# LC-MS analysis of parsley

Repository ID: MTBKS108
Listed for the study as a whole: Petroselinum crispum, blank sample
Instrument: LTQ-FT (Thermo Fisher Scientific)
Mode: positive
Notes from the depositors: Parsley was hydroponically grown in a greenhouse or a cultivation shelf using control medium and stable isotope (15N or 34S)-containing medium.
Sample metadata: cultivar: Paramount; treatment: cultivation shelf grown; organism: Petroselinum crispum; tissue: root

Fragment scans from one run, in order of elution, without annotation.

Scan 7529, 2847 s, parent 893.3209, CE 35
357.2425;15 387.1326;27 395.3543;24 398.3322;29 441.2977;10 463.3145;11 469.4259;18 517.1804;14 539.3824;28 555.3144;38 596.7587;12 598.6519;12 647.4144;27 677.4123;10 699.2216;13 713.5854;100 716.4257;17 722.9891;20 729.4281;23 755.4212;22 761.4913;16 765.0846;26 773.5831;22 800.5687;72 838.1109;52 839.0350;14 840.4927;42 841.7471;46 845.4244;14 849.1915;29 850.1357;75 857.6765;38 858.3926;26 875.3847;72 876.2355;24 877.5811;64

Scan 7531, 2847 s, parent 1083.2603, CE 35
506.4503;21 643.9365;21 732.3099;73 753.3933;65 781.7520;39 798.2192;52 902.6223;68 916.9570;51 921.2354;17 949.5647;35 961.8503;86 994.7754;100 1002.3284;23 1039.7119;23 1064.7338;25

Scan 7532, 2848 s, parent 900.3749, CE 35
261.0496;14 262.0914;9 275.1897;17 276.1221;8 277.1417;9 294.2844;11 330.2148;100 331.2308;72 390.2144;13 391.2908;10 423.4570;12 465.2431;11 466.2405;14 491.4978;10 507.2037;11 508.3445;11 535.2266;8 580.4568;15 581.3664;30 605.3327;21 606.3313;14 607.3958;27 702.3313;10 716.4420;29 717.3161;95 718.3974;26 720.4838;10 759.4632;22 785.6376;9 786.4855;57 787.5576;13 814.3669;44 815.4040;18 865.4332;10 883.4614;39 884.4122;26

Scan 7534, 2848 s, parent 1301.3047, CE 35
371.2121;82 1238.1936;100 1240.9570;89

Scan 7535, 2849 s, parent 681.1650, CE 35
271.2399;5 286.0917;6 301.1774;100 308.3724;2 358.0729;2 372.3239;4 414.4767;5 432.0852;2 463.2242;40 491.3029;2 493.4119;2 505.6180;3 508.7067;3 515.2298;3 516.1854;3 519.2910;8 522.2783;15 523.3722;67 524.4710;3 533.4001;28 534.5217;2 541.1974;2 564.4935;4 590.9308;3 595.3845;5 604.1588;4 605.4580;9 612.3334;2 619.9357;2 630.3644;6 644.3622;28 647.4922;10 648.4066;49 661.9007;3 662.5189;28 663.7783;3

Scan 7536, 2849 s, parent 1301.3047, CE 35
439.2289;26 862.4545;53 1149.4656;100 1168.4600;28 1283.7588;58

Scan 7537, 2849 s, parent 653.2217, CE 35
271.0687;64 272.0783;56 273.0994;12 313.1486;1 314.1969;2 368.2071;1 403.2626;8 404.2231;8 405.2516;3 434.1538;2 519.1426;25 520.1488;100 521.1565;40 562.0076;1 634.4019;1

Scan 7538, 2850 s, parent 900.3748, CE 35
261.1909;15 262.0980;8 275.2578;15 276.1599;8 277.0927;7 330.2186;100 331.2135;57 390.2609;12 391.2039;9 422.2390;7 465.3066;9 466.3828;11 507.5082;9 508.3293;8 535.2180;7 536.3374;9 580.3671;12 581.3870;21 605.4583;16 606.3682;8 607.2868;20 716.2502;18 717.2985;79 718.3909;16 720.1093;9 759.4943;20 760.5307;7 785.6614;10 786.4875;44 787.5344;9 813.8425;7 814.4877;29 815.4570;9 865.3978;7 883.3864;17 884.5096;21

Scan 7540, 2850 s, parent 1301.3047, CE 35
915.4061;43 1184.7277;100 1282.3281;11

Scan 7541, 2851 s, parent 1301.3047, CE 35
531.0999;100 1007.6250;46 1169.2408;53 1215.5911;55 1253.3174;29 1271.4619;31

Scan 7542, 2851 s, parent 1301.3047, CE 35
1197.5896;100

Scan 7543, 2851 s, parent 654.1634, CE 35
271.0712;45 272.0701;33 273.0914;27 274.1205;2 313.1152;1 314.1762;2 315.1663;1 369.2453;2 403.2256;6 404.2156;5 405.2021;9 406.2511;1 519.1754;17 520.1558;35 521.1277;100 522.1883;13

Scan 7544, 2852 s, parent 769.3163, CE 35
249.2014;19 312.8194;5 334.1146;6 421.3273;4 440.2218;6 445.8575;3 447.8279;4 463.3212;6 496.7672;9 552.8979;10 559.6050;4 577.1160;5 589.0565;4 603.0160;4 608.5826;5 609.3019;6 624.4529;6 642.5248;10 645.5591;8 659.3026;15 663.1967;4 701.2542;6 707.2522;4 716.7232;12 723.2433;3 727.6613;3 734.7448;18 735.5089;10 739.5116;7 740.8461;7 741.4561;37 743.3185;6 743.9639;11 752.3273;99 753.4353;100 759.3289;18

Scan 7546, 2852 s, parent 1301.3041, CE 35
560.6359;100 707.2379;63 883.2437;47 1066.6196;78

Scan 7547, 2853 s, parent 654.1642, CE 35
271.0964;45 272.1009;39 273.0457;29 274.1591;2 313.1113;1 315.2120;2 403.1620;5 404.2080;5 405.2435;9 519.1597;19 520.3847;46 521.1857;100 522.0996;13 563.1484;1

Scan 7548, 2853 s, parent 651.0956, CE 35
271.0892;76 313.2145;2 403.2127;9 519.1570;100

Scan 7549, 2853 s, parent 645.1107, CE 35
269.2943;6 271.2117;19 290.0854;10 328.0065;7 333.1508;11 350.0919;9 351.1550;15 363.2000;8 375.1509;13 376.2606;8 381.7475;7 386.9370;7 397.1634;10 447.4568;9 464.2221;8 465.3297;10 467.3383;8 483.0943;12 492.8071;12 498.2360;7 509.3205;17 511.4839;11 513.2399;90 524.5184;7 558.4206;20 562.5967;9 565.1772;100 580.7988;11 581.5803;6 592.9844;8 598.6126;7 601.2888;24 602.8913;9 622.5822;14 626.2299;28 627.3802;51

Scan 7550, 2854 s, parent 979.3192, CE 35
375.2512;33 379.3047;43 543.2869;28 638.9793;99 658.1898;14 666.6079;17 669.6329;27 687.3403;40 716.2003;8 770.7940;21 771.5441;22 820.2766;32 831.3604;29 832.1658;12 847.7851;32 863.7194;35 935.2749;22 945.7542;31 960.4337;100 961.2435;26

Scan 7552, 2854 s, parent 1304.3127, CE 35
430.2806;17 657.3926;7 906.6322;100 976.4724;18

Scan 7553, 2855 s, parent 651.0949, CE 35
271.0798;72 313.1569;2 403.2430;8 519.1290;100

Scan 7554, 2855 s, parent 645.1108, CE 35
271.2355;27 303.2031;11 334.2938;8 335.3238;9 337.1390;17 360.2911;8 363.4423;33 393.1588;14 397.2283;11 399.9827;8 411.4622;8 435.0261;7 440.2299;7 501.1941;18 508.2849;11 509.0283;11 513.2354;100 515.2185;15 543.1887;14 545.0527;9 551.4256;34 558.3652;17 559.1376;17 565.0621;96 582.5440;14 585.2103;11 594.2261;14 600.5593;52 608.3880;38 609.2243;21 613.2242;9 624.4551;16 626.4511;65 627.4042;25 628.9482;14 637.6186;15

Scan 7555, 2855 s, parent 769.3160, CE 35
231.0815;17 258.2747;7 266.2402;8 271.1297;5 355.3251;9 393.4687;10 410.1059;8 425.4873;3 437.4333;9 479.2747;5 519.1633;6 595.3573;3 609.6025;20 631.4105;16 647.0073;6 657.5040;4 668.1273;10 684.3802;9 695.7314;4 701.3573;4 704.5082;5 710.3732;4 722.4467;4 725.2436;7 727.3286;4 735.3061;10 739.3530;9 744.3212;15 752.6679;86 753.5182;100 755.1736;11

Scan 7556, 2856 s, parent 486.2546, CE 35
144.9456;3 163.0970;8 177.0709;3 269.2106;3 284.7897;5 291.2377;2 293.0255;13 302.8523;9 305.2494;2 311.2557;2 320.8875;100 332.9962;2 338.1361;5 338.9614;85 348.3209;4 355.9087;2 356.9022;3 361.6517;3 362.2816;3 366.3367;2 367.3473;2 382.0324;3 384.1962;8 397.0539;4 407.0808;6 412.4745;2 421.3301;8 422.1878;4 423.7580;2 442.2803;3 449.4219;3 467.6628;20 468.5440;29 469.2834;6 477.0821;8 478.4743;4

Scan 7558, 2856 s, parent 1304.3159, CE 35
416.1060;29 1144.9283;100

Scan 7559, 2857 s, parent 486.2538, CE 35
145.0314;10 159.0745;2 163.0617;17 178.1605;2 215.0023;1 269.0266;2 275.0293;1 284.9182;3 293.2551;3 303.1530;8 306.0340;2 320.2324;9 320.9543;100 323.1407;2 331.4058;1 338.3449;17 338.9764;71 356.2343;2 361.3942;3 383.9263;2 385.1770;1 397.9853;1 404.2543;2 407.4068;4 412.0334;10 412.8847;2 421.4897;3 422.3912;2 444.7903;2 449.4080;1 450.4660;2 462.2615;2 467.6782;10 468.5464;25 469.5540;2 477.1356;4

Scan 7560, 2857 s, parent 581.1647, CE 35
248.2212;6 281.2685;6 305.2133;11 325.0692;6 369.1928;14 389.7423;6 413.4406;10 417.2473;8 419.3306;17 420.8690;8 421.4758;15 422.3518;6 432.7289;6 438.7849;7 451.1119;7 452.3209;34 453.3823;13 457.2774;6 490.3331;6 491.9597;23 492.7557;8 500.5749;8 501.4161;8 506.9398;30 519.0994;41 527.1628;14 536.9120;6 537.5242;18 538.1649;8 545.1141;100 552.4648;12 559.5461;8 562.5688;73 563.3748;76 564.5710;6 571.5260;16

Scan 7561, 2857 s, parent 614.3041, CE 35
210.9639;13 221.1313;13 230.2400;20 233.2231;13 255.2210;20 258.3243;30 333.8705;63 340.3073;36 342.0131;10 365.2987;18 387.4667;14 413.3602;13 414.3552;10 433.9514;40 438.6675;15 440.4392;23 452.5303;95 460.0803;91 467.2771;24 474.4322;18 476.3932;57 508.3292;16 510.4523;38 517.6861;56 527.0231;10 528.8106;11 534.3257;13 542.2963;13 552.8265;22 563.6053;10 564.5630;16 573.3796;17 581.6590;17 586.7557;22 595.6354;30 596.3643;100

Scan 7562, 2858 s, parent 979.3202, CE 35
349.0813;7 391.0064;12 411.3289;24 439.4858;21 451.2507;8 558.9918;21 675.2468;5 766.6557;11 805.3214;8 816.6385;11 837.8230;100 853.4019;12 866.6495;49 892.6365;27 897.2119;18 921.4664;23 930.5616;28 935.5176;28 943.7722;34 960.3931;9 961.5607;37

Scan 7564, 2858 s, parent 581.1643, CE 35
215.0855;3 245.1320;4 248.2488;7 272.0009;5 310.0813;4 315.2277;4 333.2592;8 371.2141;4 380.2966;3 384.3000;5 393.3821;4 405.3344;4 421.3765;4 431.4008;3 439.1275;5 452.4415;21 473.0188;4 478.3081;7 495.4680;5 499.2148;12 501.3956;7 503.3859;4 509.6874;4 515.2527;15 519.3272;19 527.2263;3 531.3242;8 536.5175;4 537.2936;5 543.2361;3 544.5800;17 545.2921;54 551.2027;11 562.3435;30 563.1425;100 564.0446;4

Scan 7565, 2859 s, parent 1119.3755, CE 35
478.4640;15 623.3303;37 645.2332;100 668.5332;19 788.1185;79 892.6475;89 939.7084;27 940.8629;59 987.6470;25 990.4999;37 1101.8535;72
